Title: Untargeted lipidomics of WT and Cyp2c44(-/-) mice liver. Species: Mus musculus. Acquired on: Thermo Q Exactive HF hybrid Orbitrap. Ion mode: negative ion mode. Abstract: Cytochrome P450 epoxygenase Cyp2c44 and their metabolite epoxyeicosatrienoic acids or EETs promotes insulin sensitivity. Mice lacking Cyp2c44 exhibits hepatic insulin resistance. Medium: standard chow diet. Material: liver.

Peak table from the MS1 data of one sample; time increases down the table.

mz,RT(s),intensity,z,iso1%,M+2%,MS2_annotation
663.5213,538,2.9e6,1,48,11,
637.5054,538,1.8e6,1,46,-,
842.5918,538,1.8e6,1,51,-,PS 40:2; C46H86NO10P [M-H]-
764.5602,538,1.5e6,1,46,15,
762.5091,538,1.4e6,-,-,-,PE 38:6; C43H74NO8P [M-H]-
829.6452,539,3.3e7,1,51,15,SM 40:2;O2; C45H89N2O6P [M+HCOO]-
794.5720,539,2.9e7,1,51,19,PE 40:4; C45H82NO8P [M-H]-
855.6606,539,1.9e7,1,52,16,SM 42:3;O2; C47H91N2O6P [M+HCOO]-
728.5598,539,5.2e6,1,44,12,PE O-36:2; C41H80NO7P [M-H]-
828.5934,539,2.6e6,-,-,-,
1187.7519,539,2.0e6,1,67,26,
816.5772,539,2.0e6,1,47,-,PS 38:1; C44H84NO10P [M-H]-
744.5562,540,4.5e7,1,47,12,
662.5733,540,6.7e6,1,44,10,C41H76NO5-
803.6292,541,4.2e7,1,49,13,SM 38:1;O2; C43H87N2O6P [M+HCOO]-
802.5772,541,7.5e6,1,55,-,
718.5402,541,4.7e6,1,45,11,PE 34:0; C39H78NO8P [M-H]-
610.5418,543,2.8e7,1,42,9,C37H72NO5-
770.5718,543,2.2e7,1,48,13,PE 38:2; C43H82NO8P [M-H]-
636.5574,543,1.2e7,1,45,11,C39H74NO5-
778.5769,543,1.0e7,1,51,-,
688.5890,543,4.7e6,1,46,12,
846.6237,543,3.9e6,1,54,15,PC 37:1; C45H88NO8P [M+HCOO]-
804.5915,544,6.6e6,1,51,-,
875.6871,544,4.2e6,1,54,16,
800.6276,544,1.7e6,1,52,-,
868.6454,544,1.6e6,1,48,-,
820.6101,544,1.6e6,1,52,78,PC 35:0; C43H86NO8P [M+HCOO]-
843.6609,545,3.0e7,1,53,15,SM 41:2;O2; C46H91N2O6P [M+HCOO]-
849.6709,545,5.0e6,1,55,15,
705.6773,545,4.5e6,1,52,12,C46H89O4-
817.6458,546,5.8e7,1,51,14,SM 39:1;O2; C44H89N2O6P [M+HCOO]-
792.6146,546,3.8e6,1,48,14,
758.5720,546,2.1e6,1,48,12,PE 37:1; C42H82NO8P [M-H]-
675.6662,547,1.0e7,1,47,15,
1024.7388,547,2.9e6,1,68,-,C61H103NO9P-
624.5575,548,1.7e7,1,41,10,C38H74NO5-
650.5731,548,1.3e7,1,45,10,C40H76NO5-
860.6396,548,1.2e7,1,53,16,PC 38:1; C46H90NO8P [M+HCOO]-
612.5576,548,1.0e7,1,41,9,
676.5890,548,8.9e6,1,48,12,C42H78NO5-
728.5610,548,8.7e6,1,45,-,C41H79NO7P-
689.5365,548,6.5e6,1,48,13,
780.5909,548,5.0e6,1,48,19,C45H84NO7P [M-H]-
719.6932,548,3.3e6,1,55,-,C47H91O4-
656.5838,548,2.6e6,1,45,-,C39H78NO6-
886.6557,548,2.1e6,1,57,19,PC 40:2; C48H92NO8P [M+HCOO]-
834.6250,549,4.0e6,1,52,14,
730.5751,549,3.3e6,1,47,-,
665.5368,549,2.3e6,1,41,-,
754.5768,549,1.8e6,1,46,-,
689.6818,549,1.7e6,1,51,-,
857.6764,550,1.2e8,1,54,16,SM 42:2;O2; C47H93N2O6P [M+HCOO]-
798.6035,550,1.6e6,1,47,16,PE 40:2; C45H86NO8P [M-H]-
772.5876,553,4.2e6,1,47,13,PE 38:1; C43H84NO8P [M-H]-
771.6326,553,1.6e6,1,47,12,
831.6614,554,1.4e8,1,52,15,
690.6040,554,4.2e7,1,47,12,C43H80NO5-
854.6721,554,1.5e6,1,54,19,C49H92NO10-
664.5886,555,8.0e7,1,46,11,C41H78NO5-
828.6593,555,8.7e6,1,55,16,
638.5730,556,4.6e7,1,43,10,
877.7022,556,4.6e6,1,58,17,
871.6913,556,2.8e6,1,48,15,SM 43:2;O2; C48H95N2O6P [M+HCOO]-
747.7244,556,2.3e6,1,58,16,C49H95O4-
743.6079,556,2.1e6,1,43,13,C42H84N2O6P-
845.6767,557,1.0e8,1,53,15,
717.7134,558,5.8e6,1,53,15,
710.6310,558,5.4e6,1,49,13,C43H84NO6-
678.6043,560,6.5e7,1,47,12,C42H80NO5-
684.6144,560,7.9e6,1,45,12,C41H82NO6-
640.5891,560,4.1e6,1,43,10,C39H78NO5-
842.6748,560,3.7e6,1,55,-,C48H92NO10-
758.6054,560,2.3e6,-,-,-,
652.5886,561,7.7e7,1,45,10,
885.7075,561,1.6e6,1,53,16,SM 44:2;O2; C49H97N2O6P [M+HCOO]-
731.7290,561,1.6e6,1,52,-,
859.6922,563,1.3e8,1,54,16,
799.6648,563,1.6e6,1,43,16,
692.6200,564,3.0e8,1,48,12,C43H82NO5-
1341.2461,564,4.0e6,1,56,-,
1507.3144,564,3.7e6,1,105,54,
682.5926,564,2.5e6,1,58,32,
760.6083,564,2.1e6,1,42,-,C44H83NNaO7-
646.6106,564,2.0e6,1,41,-,
1314.2269,565,6.3e6,1,97,42,
856.6898,565,5.2e6,1,53,16,C49H94NO10-
698.6302,565,1.9e6,1,52,18,C42H84NO6-
1481.2991,565,1.8e6,1,107,54,
771.6392,565,1.5e6,1,47,17,
666.6049,566,3.5e8,1,46,11,C41H80NO5-
1288.2114,566,5.7e6,1,94,-,
656.5768,566,2.8e6,1,44,31,
789.7712,566,2.4e6,1,56,15,
620.5954,566,2.3e6,1,46,-,
734.5919,566,2.0e6,1,46,-,C42H81NNaO7-
1495.9669,568,9.1e6,1,94,53,
1445.9516,568,7.3e6,1,89,-,
873.7080,568,6.8e6,1,54,15,
759.7607,568,5.5e6,1,54,19,
706.6358,569,4.9e6,1,47,12,C44H84NO5-
680.6201,570,1.0e8,1,47,12,C42H82NO5-
712.6464,570,5.7e6,1,45,12,C43H86NO6-
1471.9662,570,5.2e6,1,91,-,
1421.9525,571,1.0e7,1,87,40,
1447.9669,572,5.2e7,1,90,-,
723.4793,572,2.7e6,2,90,-,
1473.9805,575,7.8e6,1,92,-,
682.6370,575,1.4e6,1,58,11,
694.6360,576,1.9e8,1,48,13,C43H84NO5-
801.8078,576,3.5e6,1,59,19,
1423.9677,577,4.8e6,1,84,-,
1449.9812,579,3.9e7,1,88,43,
1475.9951,579,8.3e6,1,91,-,
708.6511,579,4.3e6,1,50,13,C44H86NO5-
724.4869,579,1.6e6,2,98,-,
1453.0006,585,1.1e7,1,49,17,
1478.0069,585,4.5e6,1,91,44,
1425.9843,585,3.1e6,1,88,41,
248.9609,732,2.5e6,1,5,-,
316.9488,732,2.4e6,1,6,-,
384.9364,732,1.5e6,1,7,-,
